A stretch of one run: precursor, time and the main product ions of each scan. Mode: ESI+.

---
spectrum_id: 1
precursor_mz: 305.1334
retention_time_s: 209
masses: [97.065,109.060,122.065,151.044,151.118,155.040,176.037,188.074,191.080,198.076,232.158,270.094,284.067,305.135]
heights: [8.4,8.2,8.8,9.7,9.2,10.1,8.2,8.0,8.7,8.0,9.7,8.2,8.7,100.0]

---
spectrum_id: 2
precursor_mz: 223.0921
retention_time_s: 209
masses: [97.971,140.038,141.959,147.004,155.070,169.050,183.072,193.097,201.110,205.083,205.121,207.136,209.004,223.092]
heights: [24.1,20.7,22.9,21.8,22.9,22.9,24.4,24.8,23.7,21.4,22.9,34.2,25.2,100.0]

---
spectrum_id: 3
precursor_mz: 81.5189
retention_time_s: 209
masses: [78.996,79.017]
heights: [25.2,100.0]

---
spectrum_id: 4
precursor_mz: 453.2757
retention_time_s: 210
masses: [120.066,177.050,207.103,221.082,227.122,239.122,247.170,299.159,313.115,433.247,435.267,440.051,451.254,453.273]
heights: [10.2,10.2,18.9,10.2,15.4,13.9,10.4,12.9,11.4,12.1,10.9,10.9,46.2,100.0]

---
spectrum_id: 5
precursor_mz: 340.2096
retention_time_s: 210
masses: [113.113,119.087,181.080,189.112,205.124,247.169,248.179,249.185,265.175,267.189,304.192,320.193,322.200,340.212]
heights: [42.7,64.6,57.3,47.9,42.2,53.1,44.8,49.5,100.0,52.1,48.4,54.2,81.2,64.6]

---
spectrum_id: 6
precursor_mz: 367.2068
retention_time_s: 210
masses: [117.899,135.082,166.121,208.886,266.126,281.130,309.165,313.179,321.125,332.200,349.198,365.191,365.264,367.208]
heights: [7.0,6.4,7.7,6.6,6.9,6.4,8.6,6.9,12.3,6.9,21.0,29.5,7.1,100.0]

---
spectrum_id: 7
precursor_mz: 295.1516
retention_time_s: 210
masses: [125.094,127.937,161.956,185.138,193.119,197.041,207.127,211.072,225.090,237.090,237.223,273.079,279.140,295.151]
heights: [15.7,11.5,11.7,11.5,15.2,11.7,12.4,33.8,11.5,15.2,12.4,11.7,26.7,100.0]

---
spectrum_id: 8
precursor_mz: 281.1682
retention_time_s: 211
masses: [83.045,89.055,147.024,187.107,200.194,214.099,220.929,233.160,235.093,245.110,252.120,262.144,265.145,281.171]
heights: [29.2,30.7,35.6,38.6,31.7,31.7,31.7,30.2,34.2,37.1,33.7,43.1,39.1,100.0]

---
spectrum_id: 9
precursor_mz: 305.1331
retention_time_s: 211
masses: [131.063,137.059,138.062,178.130,183.089,196.140,236.130,241.087,242.091,249.083,263.115,268.103,289.158,305.138]
heights: [20.4,100.0,34.8,18.3,18.9,18.9,19.8,19.2,21.6,22.9,19.8,20.7,20.7,87.8]

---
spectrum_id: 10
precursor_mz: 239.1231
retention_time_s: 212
masses: [111.041,139.072,146.036,184.968,186.059,192.106,193.084,197.120,198.093,210.122,220.137,223.132,237.149,239.126]
heights: [18.0,19.5,26.7,17.7,52.8,18.0,53.8,20.7,19.5,20.1,20.4,18.0,18.3,100.0]

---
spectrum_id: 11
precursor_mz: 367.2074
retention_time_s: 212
masses: [181.045,185.055,197.111,219.090,245.837,291.155,324.178,335.094,338.688,351.187,351.216,361.161,365.190,367.209]
heights: [21.2,13.8,15.9,15.1,16.4,14.3,14.5,14.7,14.3,14.7,20.3,15.1,46.8,100.0]

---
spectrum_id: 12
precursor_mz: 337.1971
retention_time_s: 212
masses: [89.055,125.061,147.079,173.093,176.080,210.116,217.042,221.158,228.134,259.056,302.096,309.218,335.186,337.201]
heights: [9.9,9.9,9.9,14.8,9.9,9.7,11.8,9.7,10.0,10.2,10.5,9.9,18.3,100.0]

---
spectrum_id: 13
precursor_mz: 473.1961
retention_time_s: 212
masses: [102.086,137.058,184.170,195.080,205.104,221.145,242.047,249.146,269.967,334.213,406.660,425.237,435.183,471.221]
heights: [53.7,76.0,56.2,62.0,66.1,55.4,59.5,100.0,56.2,57.8,64.4,55.4,56.2,97.5]

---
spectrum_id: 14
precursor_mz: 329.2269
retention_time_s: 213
masses: [175.141,201.162,225.141,236.127,242.094,244.111,255.131,287.128,299.085,307.122,314.148,318.381,319.099,329.229]
heights: [11.0,10.0,10.5,11.3,10.5,11.8,10.3,13.0,10.8,10.3,10.2,14.0,10.7,100.0]

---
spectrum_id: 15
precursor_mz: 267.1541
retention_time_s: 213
masses: [83.049,97.063,105.033,137.060,174.094,177.093,191.081,193.125,215.178,233.011,238.909,245.076,249.145,267.157]
heights: [14.7,21.0,18.3,17.8,15.2,16.6,15.2,15.2,15.6,16.4,18.6,17.6,23.0,100.0]

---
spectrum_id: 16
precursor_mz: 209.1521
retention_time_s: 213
masses: [96.084,106.038,109.062,123.083,149.057,149.129,164.062,165.128,169.125,173.121,177.063,190.103,199.120,209.154]
heights: [14.5,14.0,26.4,15.7,17.6,17.6,16.6,58.2,17.8,15.0,16.6,15.2,16.6,100.0]

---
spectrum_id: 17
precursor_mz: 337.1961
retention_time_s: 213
masses: [129.104,178.061,183.075,211.124,224.094,236.197,247.105,249.143,319.190,325.096,326.076,328.164,335.184,337.197]
heights: [12.6,12.8,12.2,13.7,12.6,12.8,13.5,13.3,12.4,13.0,12.4,13.3,56.6,100.0]

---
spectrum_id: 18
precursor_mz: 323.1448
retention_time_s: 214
masses: [95.043,95.085,97.103,111.081,115.077,121.095,174.054,228.137,229.112,290.107,305.146,312.141,321.165,323.146]
heights: [18.0,18.0,20.4,22.5,18.0,31.1,21.3,20.1,18.3,25.1,26.3,18.6,25.1,100.0]

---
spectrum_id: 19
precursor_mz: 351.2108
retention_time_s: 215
masses: [119.080,129.036,133.080,263.160,277.215,284.098,297.063,297.201,335.180,342.659,349.167,349.196,349.228,351.214]
heights: [15.0,18.5,15.4,14.3,15.9,15.7,14.7,14.5,14.5,15.7,21.6,36.8,16.4,100.0]

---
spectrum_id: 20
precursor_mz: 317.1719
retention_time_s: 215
masses: [106.088,107.048,108.059,109.062,121.061,183.059,185.052,205.158,237.125,251.129,281.155,282.203,283.213,300.219]
heights: [19.2,100.0,23.4,18.6,30.0,19.2,18.9,21.0,20.4,21.3,29.1,45.7,18.6,39.6]

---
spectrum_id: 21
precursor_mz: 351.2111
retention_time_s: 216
masses: [84.958,98.983,111.081,129.090,153.096,181.099,229.073,246.131,259.095,263.160,307.084,333.207,349.195,351.213]
heights: [9.1,9.5,8.6,9.9,11.8,10.0,8.3,9.4,10.4,10.0,8.7,18.4,58.4,100.0]

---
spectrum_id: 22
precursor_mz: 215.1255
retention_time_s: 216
masses: [95.084,105.072,123.081,137.096,151.075,152.096,155.106,160.997,167.066,174.123,197.092,197.118,200.780,206.148]
heights: [53.0,36.3,57.7,21.7,100.0,28.1,58.0,24.9,24.9,22.4,27.8,45.9,22.8,26.0]

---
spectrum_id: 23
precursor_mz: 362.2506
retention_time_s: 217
masses: [76.038,95.081,121.098,215.127,233.186,251.200,258.168,260.148,308.223,326.233,327.232,344.241,344.699,345.247]
heights: [18.8,19.2,19.5,17.3,23.6,48.5,18.6,20.3,33.3,100.0,37.9,83.4,16.9,31.5]

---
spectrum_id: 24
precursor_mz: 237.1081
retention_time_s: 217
masses: [122.070,147.036,179.106,184.148,191.081,192.130,195.068,195.100,196.110,209.157,212.970,213.102,216.081,237.108]
heights: [10.0,8.8,9.3,10.5,8.8,9.1,9.9,14.4,8.8,9.0,9.6,13.8,14.1,100.0]

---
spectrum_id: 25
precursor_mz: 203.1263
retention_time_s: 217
masses: [97.063,121.099,139.112,151.054,180.066,185.116,186.117,186.960,191.034,191.064,192.072,193.088,201.088,203.124]
heights: [12.2,13.6,22.6,8.9,9.2,75.5,24.4,9.5,9.2,9.6,9.0,12.2,9.0,100.0]

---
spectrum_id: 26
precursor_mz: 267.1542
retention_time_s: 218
masses: [103.043,123.077,123.116,133.098,147.081,151.070,171.054,186.973,187.112,193.122,209.118,232.098,249.124,267.155]
heights: [10.3,9.8,9.5,9.1,9.5,10.9,11.9,10.5,10.0,9.1,23.3,9.5,11.0,100.0]

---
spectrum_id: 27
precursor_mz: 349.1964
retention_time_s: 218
masses: [99.046,111.111,121.049,136.114,156.108,161.091,177.061,216.057,230.098,260.946,305.088,305.144,329.137,349.196]
heights: [7.9,8.8,7.3,8.2,14.0,8.0,8.5,9.8,8.2,10.6,8.9,7.3,7.7,100.0]

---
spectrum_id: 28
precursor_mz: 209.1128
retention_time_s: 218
masses: [95.047,107.083,124.105,133.101,135.116,137.094,149.133,153.090,163.113,165.168,173.128,191.144,193.159,209.115]
heights: [10.3,17.9,11.3,15.0,16.8,14.6,11.9,13.8,10.3,10.1,11.2,33.0,29.6,100.0]

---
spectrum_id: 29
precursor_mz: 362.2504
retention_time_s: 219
masses: [163.069,166.131,167.073,189.110,230.136,233.192,251.197,260.150,308.219,309.236,326.232,327.233,344.239,345.251]
heights: [29.2,24.5,32.0,25.2,31.3,25.5,39.1,29.6,26.2,36.7,66.0,27.9,100.0,28.9]

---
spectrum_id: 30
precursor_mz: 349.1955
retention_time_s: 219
masses: [82.875,85.065,107.049,110.083,207.135,215.090,225.045,230.095,313.235,333.162,337.188,347.146,347.182,349.199]
heights: [14.5,13.9,14.1,14.1,14.5,14.1,14.1,14.5,14.7,17.1,16.0,15.8,17.3,100.0]

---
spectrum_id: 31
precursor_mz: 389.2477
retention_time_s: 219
masses: [135.117,177.864,248.113,258.166,285.143,300.162,326.108,334.243,335.301,352.267,371.137,381.177,387.199,389.249]
heights: [7.5,7.5,8.5,7.7,9.4,8.3,7.7,7.7,8.3,10.5,11.9,9.0,20.8,100.0]

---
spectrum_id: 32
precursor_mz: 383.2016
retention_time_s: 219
masses: [123.044,152.056,153.052,162.087,167.070,173.061,182.032,214.102,283.698,291.182,313.090,381.183,381.224,383.205]
heights: [35.6,17.5,18.1,19.7,30.4,18.4,24.7,19.2,17.5,17.5,18.4,43.8,39.7,100.0]

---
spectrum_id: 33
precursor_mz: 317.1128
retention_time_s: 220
masses: [107.048,123.116,137.095,146.029,176.030,185.040,249.026,249.072,260.097,291.040,298.193,299.209,300.226,317.114]
heights: [27.1,24.1,30.4,17.1,26.1,20.0,20.6,19.0,25.5,19.8,22.5,15.1,17.3,100.0]

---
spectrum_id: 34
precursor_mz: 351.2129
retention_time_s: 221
masses: [143.102,153.091,156.041,165.066,202.113,233.154,237.149,262.086,263.150,274.153,310.108,333.196,349.191,351.215]
heights: [5.4,4.5,4.5,4.7,5.0,5.0,4.4,4.5,5.2,4.4,4.8,8.5,24.3,100.0]

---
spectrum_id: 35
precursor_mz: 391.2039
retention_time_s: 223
masses: [154.096,173.081,189.111,213.115,245.135,246.130,314.664,333.171,354.268,371.192,373.194,374.200,389.187,389.251]
heights: [36.2,100.0,31.7,34.9,67.0,46.8,31.2,52.8,42.6,31.2,75.2,36.2,40.8,45.9]

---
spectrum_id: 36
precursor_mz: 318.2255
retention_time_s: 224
masses: [76.038,95.084,107.047,111.116,123.115,148.114,189.163,223.130,225.182,243.197,282.206,300.216,301.186,301.223]
heights: [22.0,16.3,28.1,17.9,16.3,16.6,15.4,15.2,18.6,29.0,83.0,100.0,16.3,37.2]

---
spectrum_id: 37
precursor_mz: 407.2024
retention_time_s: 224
masses: [207.107,209.062,209.151,212.077,250.981,251.126,267.794,318.012,330.128,389.177,404.952,405.192,405.218,407.206]
heights: [16.9,11.9,12.6,13.0,11.9,28.2,17.8,13.0,12.8,20.2,12.1,13.2,12.6,100.0]

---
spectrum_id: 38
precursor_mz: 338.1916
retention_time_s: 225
masses: [107.054,109.066,117.054,128.077,133.100,137.093,176.030,237.103,238.051,251.104,280.170,292.083,336.184,338.195]
heights: [45.1,38.2,43.4,35.8,37.0,36.4,37.6,37.6,36.4,36.4,39.3,39.3,71.1,100.0]

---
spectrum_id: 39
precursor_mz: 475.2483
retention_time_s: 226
masses: [123.079,179.066,201.125,249.108,249.140,250.108,265.151,271.126,416.134,456.218,458.226,473.021,473.228,475.249]
heights: [10.6,10.0,10.4,29.4,11.2,13.6,13.9,10.1,12.3,16.8,13.0,13.6,12.2,100.0]

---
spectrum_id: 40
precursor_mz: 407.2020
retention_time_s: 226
masses: [123.037,151.101,201.181,211.133,224.100,225.114,242.144,243.039,248.217,251.124,279.122,405.192,405.223,407.204]
heights: [10.2,10.7,11.2,10.8,11.7,11.7,11.5,11.2,10.8,16.3,10.7,20.7,15.9,100.0]

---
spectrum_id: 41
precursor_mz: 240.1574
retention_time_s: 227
masses: [76.042,96.088,123.121,147.115,155.090,157.052,165.126,177.061,179.117,185.082,199.084,216.063,221.150,231.083]
heights: [45.7,46.4,46.4,100.0,44.9,43.5,69.6,58.7,60.9,43.5,57.2,49.3,44.9,44.9]

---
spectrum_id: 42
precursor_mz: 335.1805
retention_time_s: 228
masses: [137.114,165.092,168.071,189.086,191.063,243.229,247.083,279.055,288.171,293.133,312.211,319.234,333.213,335.181]
heights: [4.7,4.7,4.5,4.5,5.9,7.1,4.7,5.7,4.9,5.6,4.5,4.4,5.1,100.0]

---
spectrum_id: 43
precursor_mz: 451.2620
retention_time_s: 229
masses: [165.089,166.089,171.106,251.113,261.141,287.148,291.203,335.175,413.228,431.215,436.207,448.248,449.253,451.263]
heights: [12.0,12.6,11.7,15.0,12.6,14.5,12.1,12.3,13.1,14.7,11.8,13.6,42.2,100.0]

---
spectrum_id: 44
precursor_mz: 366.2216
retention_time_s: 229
masses: [123.119,168.073,195.100,196.104,235.146,240.119,251.133,279.121,301.094,346.198,348.216,357.106,364.211,366.223]
heights: [26.1,14.7,97.6,20.0,17.8,14.5,18.0,16.7,14.0,16.0,22.4,26.3,34.4,100.0]

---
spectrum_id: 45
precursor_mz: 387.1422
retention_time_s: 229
masses: [135.115,155.103,167.071,217.080,261.042,291.678,293.162,295.098,299.683,311.216,336.250,351.112,354.269,369.129]
heights: [47.9,54.6,61.3,50.5,35.1,34.0,36.6,49.0,35.1,34.0,39.2,48.5,100.0,50.5]

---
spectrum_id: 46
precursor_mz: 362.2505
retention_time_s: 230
masses: [76.035,95.085,132.049,213.107,230.139,244.149,251.201,278.148,308.219,309.224,326.233,336.112,344.238,362.251]
heights: [62.7,37.8,41.6,62.7,45.9,66.5,66.0,39.5,40.0,43.2,100.0,43.2,60.5,38.9]

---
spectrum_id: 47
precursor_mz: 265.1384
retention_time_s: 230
masses: [95.085,105.067,113.053,123.035,135.083,169.156,173.053,187.153,223.088,234.106,236.136,242.041,243.083,265.135]
heights: [27.4,26.0,28.8,23.3,27.0,25.6,25.6,23.7,34.0,25.6,24.2,27.9,23.7,100.0]

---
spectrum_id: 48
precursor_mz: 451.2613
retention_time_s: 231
masses: [137.063,153.092,157.079,165.114,220.096,227.125,237.114,273.155,336.125,370.153,431.243,434.257,449.248,451.266]
heights: [12.7,19.6,14.1,13.6,12.9,14.8,14.3,14.1,14.5,13.7,13.6,13.4,68.4,100.0]

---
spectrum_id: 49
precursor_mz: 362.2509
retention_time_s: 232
masses: [97.024,141.128,162.075,167.068,175.107,230.142,240.036,308.225,309.221,319.152,326.230,331.152,331.239,362.246]
heights: [38.5,45.8,44.6,50.0,44.6,49.4,48.2,40.4,40.4,39.8,45.8,40.4,41.6,100.0]

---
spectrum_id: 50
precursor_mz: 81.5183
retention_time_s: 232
masses: [79.016]
heights: [100.0]

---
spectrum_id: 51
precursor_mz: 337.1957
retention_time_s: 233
masses: [139.065,151.040,166.088,199.100,202.119,218.154,287.111,291.195,315.122,315.151,318.172,319.182,335.184,337.199]
heights: [6.8,7.2,6.8,6.5,7.7,6.6,6.3,6.1,6.5,6.5,10.2,8.0,10.3,100.0]

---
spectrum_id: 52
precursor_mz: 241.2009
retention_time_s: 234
masses: [84.077,95.085,99.082,102.092,123.116,125.101,128.030,140.141,147.128,195.101,212.080,217.118,229.103,241.203]
heights: [7.2,7.2,3.9,4.7,15.9,4.4,4.7,5.7,4.2,8.4,4.7,4.2,4.5,100.0]

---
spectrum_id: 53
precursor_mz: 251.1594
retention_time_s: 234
masses: [109.066,163.026,171.064,176.109,183.104,188.072,207.138,209.114,219.128,232.116,233.159,235.088,235.131,251.162]
heights: [18.4,9.8,9.8,10.0,10.9,9.5,9.8,10.1,9.5,10.5,9.8,11.1,9.8,100.0]

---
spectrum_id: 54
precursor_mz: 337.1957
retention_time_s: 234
masses: [109.098,123.041,167.087,177.043,201.088,215.131,226.939,229.103,253.016,277.180,278.177,293.149,335.190,337.198]
heights: [6.7,11.8,6.7,7.8,7.4,6.7,8.3,7.0,6.9,7.4,6.7,7.0,24.1,100.0]

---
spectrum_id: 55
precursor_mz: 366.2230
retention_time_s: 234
masses: [83.049,122.109,137.059,183.030,184.108,185.095,187.055,251.135,265.075,291.188,291.872,321.090,355.030,366.225]
heights: [11.6,11.1,10.6,10.4,11.4,10.7,11.9,12.6,10.9,12.2,10.4,10.6,10.6,100.0]

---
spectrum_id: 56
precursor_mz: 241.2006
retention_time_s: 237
masses: [107.088,123.116,125.061,143.111,159.013,170.089,183.183,195.096,209.082,210.105,222.081,222.120,228.103,241.203]
heights: [18.7,18.9,33.5,18.4,19.8,18.7,21.9,31.2,18.1,18.4,20.7,32.6,20.7,100.0]

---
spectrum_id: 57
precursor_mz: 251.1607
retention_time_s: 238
masses: [97.030,125.098,135.082,146.999,167.064,167.092,175.111,212.111,221.103,223.135,229.133,230.107,240.060,251.161]
heights: [8.6,7.6,7.8,8.9,13.0,8.9,14.3,8.4,8.6,7.7,7.6,8.4,9.9,100.0]

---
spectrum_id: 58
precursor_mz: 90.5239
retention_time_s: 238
masses: [79.016,88.023,88.178,90.524]
heights: [58.3,100.0,9.4,87.5]

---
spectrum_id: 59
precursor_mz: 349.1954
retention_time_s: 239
masses: [109.068,111.043,151.069,213.084,217.077,221.157,234.118,247.098,271.103,303.127,321.089,347.184,347.231,349.199]
heights: [11.4,12.6,11.8,11.8,11.4,13.0,13.0,13.7,13.0,11.6,11.8,21.9,13.9,100.0]

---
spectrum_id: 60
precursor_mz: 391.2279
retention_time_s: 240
masses: [157.084,171.103,203.123,227.125,231.122,245.140,261.210,262.113,279.229,354.260,355.209,373.220,374.225,389.190]
heights: [38.0,20.8,20.2,40.5,22.9,40.2,20.2,22.3,22.3,54.3,23.6,100.0,27.8,27.8]

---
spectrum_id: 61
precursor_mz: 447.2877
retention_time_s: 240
masses: [125.092,162.110,173.821,193.122,217.115,227.128,249.136,257.103,258.172,301.176,332.229,413.224,445.216,447.291]
heights: [8.4,11.4,11.0,10.5,9.1,8.8,9.1,8.7,9.0,10.1,8.8,9.8,15.1,100.0]

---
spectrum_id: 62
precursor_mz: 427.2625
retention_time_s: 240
masses: [114.086,125.090,128.137,209.111,311.669,329.113,364.227,393.105,395.122,407.154,421.155,425.211,425.263,427.266]
heights: [8.6,9.3,9.3,9.3,9.9,10.4,8.7,11.2,15.7,11.2,9.4,11.6,22.1,100.0]

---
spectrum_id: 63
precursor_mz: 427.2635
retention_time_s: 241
masses: [109.064,117.089,121.058,125.055,162.103,213.132,281.050,299.232,377.100,425.216,425.250,425.313,425.725,427.266]
heights: [15.5,11.6,10.5,9.2,9.2,9.8,9.6,12.6,9.4,25.0,14.0,13.8,13.7,100.0]

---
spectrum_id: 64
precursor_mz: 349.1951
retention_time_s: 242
masses: [151.037,153.088,159.074,181.118,205.081,264.152,276.104,283.173,319.117,331.185,339.883,341.195,347.186,349.199]
heights: [7.8,8.2,7.5,7.8,8.6,7.7,8.7,7.7,7.4,8.8,8.4,7.7,12.5,100.0]

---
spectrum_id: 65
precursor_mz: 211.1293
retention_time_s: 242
masses: [105.033,121.063,135.118,143.992,149.060,153.087,155.144,167.107,181.077,188.080,190.078,199.123,209.071,211.133]
heights: [14.8,14.6,14.8,14.4,26.3,15.1,15.6,16.1,13.6,19.0,17.0,17.3,13.9,100.0]

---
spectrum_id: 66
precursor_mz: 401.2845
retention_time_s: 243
masses: [105.033,125.097,139.114,147.103,197.080,202.108,225.045,247.060,271.159,366.228,385.218,392.703,399.237,401.287]
heights: [7.2,7.0,6.9,7.4,8.5,7.2,7.6,7.2,7.0,10.1,9.4,9.0,29.6,100.0]

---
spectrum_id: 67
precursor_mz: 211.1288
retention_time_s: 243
masses: [99.042,105.030,135.117,139.076,149.059,151.030,152.125,153.087,172.151,175.157,192.064,200.107,204.091,211.131]
heights: [23.3,48.4,26.0,28.8,42.0,27.9,30.1,25.6,26.5,29.2,28.8,23.7,25.6,100.0]

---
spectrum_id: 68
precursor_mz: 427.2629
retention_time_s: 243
masses: [199.038,209.119,215.125,217.127,239.121,271.149,273.044,277.137,326.102,339.073,407.130,425.222,425.740,427.269]
heights: [25.0,25.4,36.2,24.3,23.5,25.0,25.4,26.4,27.9,24.6,25.7,62.0,63.0,100.0]

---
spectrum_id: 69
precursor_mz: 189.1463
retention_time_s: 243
masses: [95.087,97.100,105.967,106.907,125.096,131.964,143.102,156.063,161.969,162.077,171.140,172.141,177.090,186.071]
heights: [36.4,97.3,37.1,29.8,100.0,38.4,59.6,40.4,35.1,48.3,39.7,37.1,35.1,36.4]

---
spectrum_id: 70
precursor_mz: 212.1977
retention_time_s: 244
masses: [104.040,105.067,125.984,131.088,133.103,143.996,156.076,169.124,195.107,195.135,199.092,201.077,202.114,212.202]
heights: [35.2,27.0,37.5,30.9,25.4,25.0,27.3,27.3,28.5,42.2,24.6,26.2,27.3,100.0]

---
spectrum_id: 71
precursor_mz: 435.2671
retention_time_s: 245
masses: [85.098,143.093,235.094,255.201,279.128,291.131,308.085,335.181,348.111,432.677,433.223,433.230,433.252,435.269]
heights: [7.6,6.9,8.3,7.2,6.9,7.5,8.3,9.0,8.6,8.6,13.0,13.1,20.9,100.0]

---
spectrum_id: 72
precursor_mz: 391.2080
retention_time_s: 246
masses: [95.087,123.119,127.069,149.033,239.133,249.086,258.093,261.117,262.121,373.217,382.130,385.132,388.674,391.210]
heights: [10.2,13.0,10.2,10.7,11.9,10.5,11.2,10.4,11.7,11.4,13.0,10.4,10.9,100.0]

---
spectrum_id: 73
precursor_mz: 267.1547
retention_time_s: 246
masses: [95.085,133.077,139.986,170.074,183.102,193.119,199.092,207.085,212.083,233.126,238.128,251.132,256.223,267.155]
heights: [18.3,27.3,19.4,21.6,28.4,20.9,22.7,20.1,20.1,21.6,19.8,19.4,20.5,100.0]

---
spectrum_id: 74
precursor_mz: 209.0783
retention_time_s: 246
masses: [105.035,128.079,133.103,135.085,139.075,146.043,149.066,163.075,167.069,177.059,178.048,189.078,193.127,209.080]
heights: [33.0,27.4,27.4,34.9,27.9,27.9,26.5,25.1,25.6,34.9,24.6,31.6,27.9,100.0]

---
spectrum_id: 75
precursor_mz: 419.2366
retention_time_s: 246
masses: [117.071,146.017,152.111,209.091,220.075,241.107,247.096,291.205,333.154,405.128,412.694,417.147,417.224,419.237]
heights: [21.4,16.7,18.0,18.5,23.3,18.8,20.6,18.8,17.2,21.2,20.1,23.0,23.8,100.0]

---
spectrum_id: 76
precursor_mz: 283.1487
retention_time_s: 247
masses: [109.066,151.071,155.100,161.096,179.106,192.033,199.167,222.202,241.054,264.174,265.165,273.089,281.176,283.151]
heights: [9.3,11.4,8.3,8.3,8.4,10.9,8.9,10.1,8.6,8.9,9.2,9.0,8.4,100.0]

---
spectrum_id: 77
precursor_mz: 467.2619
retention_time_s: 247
masses: [162.068,163.074,179.103,227.782,237.112,265.090,265.146,311.739,329.127,449.272,457.901,465.246,465.279,467.269]
heights: [21.3,38.4,21.6,24.9,24.3,27.9,22.8,22.2,32.4,22.5,21.3,42.3,27.0,100.0]

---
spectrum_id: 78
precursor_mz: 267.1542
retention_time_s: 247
masses: [107.088,123.081,137.098,157.079,167.019,192.119,197.080,211.121,212.085,221.103,248.107,259.120,262.098,267.156]
heights: [16.5,14.6,19.9,18.8,14.6,20.2,19.3,15.1,17.9,17.4,19.6,16.5,16.2,100.0]

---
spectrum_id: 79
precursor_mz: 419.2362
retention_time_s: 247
masses: [125.093,183.110,213.111,227.129,228.130,231.125,232.126,245.133,261.107,265.110,286.133,401.221,417.168,419.239]
heights: [12.2,10.9,22.6,14.7,10.8,24.3,12.4,23.4,13.5,9.9,12.0,45.1,13.2,100.0]

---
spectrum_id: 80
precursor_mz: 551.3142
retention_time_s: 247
masses: [123.076,124.080,146.101,171.105,262.114,284.151,395.472,448.087,455.150,510.622,526.992,530.189,549.306,551.316]
heights: [25.7,40.0,20.0,38.3,19.4,24.3,19.4,20.9,19.7,24.6,22.9,20.6,47.7,100.0]

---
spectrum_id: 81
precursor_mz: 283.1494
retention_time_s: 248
masses: [125.094,133.082,140.014,196.062,219.169,221.158,229.115,231.125,249.147,250.133,252.079,262.831,265.248,283.153]
heights: [6.0,6.4,6.2,7.5,6.2,7.8,6.5,7.1,9.7,8.1,6.9,5.8,6.0,100.0]

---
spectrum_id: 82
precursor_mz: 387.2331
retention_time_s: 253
masses: [97.099,137.062,176.051,177.130,207.064,212.063,227.135,239.035,245.141,262.160,352.251,355.191,385.159,385.223]
heights: [54.1,43.9,48.0,46.6,45.3,43.9,46.0,45.3,44.6,55.4,50.7,47.3,49.3,100.0]

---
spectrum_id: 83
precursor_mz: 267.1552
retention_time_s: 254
masses: [99.042,109.065,139.107,156.088,187.066,194.138,205.058,210.122,225.112,231.144,236.114,242.196,245.100,267.156]
heights: [13.1,12.4,11.4,13.5,14.4,11.6,12.2,11.8,15.0,12.2,14.2,12.0,14.4,100.0]

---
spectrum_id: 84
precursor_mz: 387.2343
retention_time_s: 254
masses: [85.026,135.086,156.066,167.069,181.096,189.080,191.039,193.125,196.062,211.084,227.123,266.064,385.223,387.237]
heights: [39.5,33.0,30.7,34.0,34.0,33.5,36.7,30.2,32.1,30.7,45.1,30.2,37.7,100.0]

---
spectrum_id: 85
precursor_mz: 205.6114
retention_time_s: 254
masses: [105.035,143.107,161.096,176.095,185.060,185.104,186.117,193.069,193.095,194.099,194.144,195.107,196.017,203.112]
heights: [43.7,42.2,45.9,68.2,55.6,52.6,46.7,42.2,43.7,45.9,51.1,53.3,59.3,100.0]

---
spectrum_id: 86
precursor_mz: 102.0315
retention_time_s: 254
masses: [78.883,78.977,79.016,80.012,84.958,88.023,89.025,91.025,97.026,98.029,100.033]
heights: [7.3,8.6,100.0,11.5,7.1,73.3,8.6,15.3,31.1,10.5,20.0]

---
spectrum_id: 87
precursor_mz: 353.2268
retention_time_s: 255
masses: [113.062,121.073,123.116,125.094,159.119,221.101,271.169,287.189,291.198,294.131,321.114,336.256,351.212,353.230]
heights: [12.6,10.4,11.2,10.3,10.4,11.5,19.3,10.7,10.6,10.9,12.3,12.3,33.0,100.0]

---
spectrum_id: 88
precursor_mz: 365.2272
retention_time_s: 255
masses: [89.057,120.079,150.100,155.100,167.072,250.108,287.132,326.684,332.276,348.122,349.129,349.210,363.166,365.228]
heights: [19.1,17.2,16.4,17.8,18.6,19.4,17.2,19.1,18.3,21.8,18.1,30.2,20.5,100.0]

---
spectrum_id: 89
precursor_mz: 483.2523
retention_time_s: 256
masses: [123.042,124.077,127.081,175.081,188.102,192.089,237.082,285.125,304.092,351.069,367.181,465.248,481.269,483.259]
heights: [30.6,25.1,36.4,24.5,22.0,20.8,21.4,22.0,23.9,22.3,22.0,26.9,47.7,100.0]

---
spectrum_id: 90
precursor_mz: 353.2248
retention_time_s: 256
masses: [117.069,124.048,143.074,163.109,169.081,187.096,194.064,219.105,227.131,235.128,306.209,336.251,351.214,353.226]
heights: [18.3,22.5,18.3,26.6,34.9,18.3,18.3,21.1,19.0,22.5,19.7,37.4,100.0,80.6]

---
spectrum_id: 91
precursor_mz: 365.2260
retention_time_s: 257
masses: [85.065,159.124,167.068,190.119,218.093,233.072,251.124,266.145,267.140,333.733,362.990,363.178,363.215,365.229]
heights: [17.0,15.4,47.0,15.2,15.9,17.5,19.0,15.2,15.4,16.2,15.4,15.4,33.2,100.0]

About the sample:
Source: Homo sapiens
MS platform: maXis
Study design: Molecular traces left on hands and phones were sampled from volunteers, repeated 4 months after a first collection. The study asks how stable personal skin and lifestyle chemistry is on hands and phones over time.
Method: maXis Impact, ESI positive
Time: 4 months after first collection (Time2)
Material: hand skin swab
Extract: ethanol-water (1:1)
Data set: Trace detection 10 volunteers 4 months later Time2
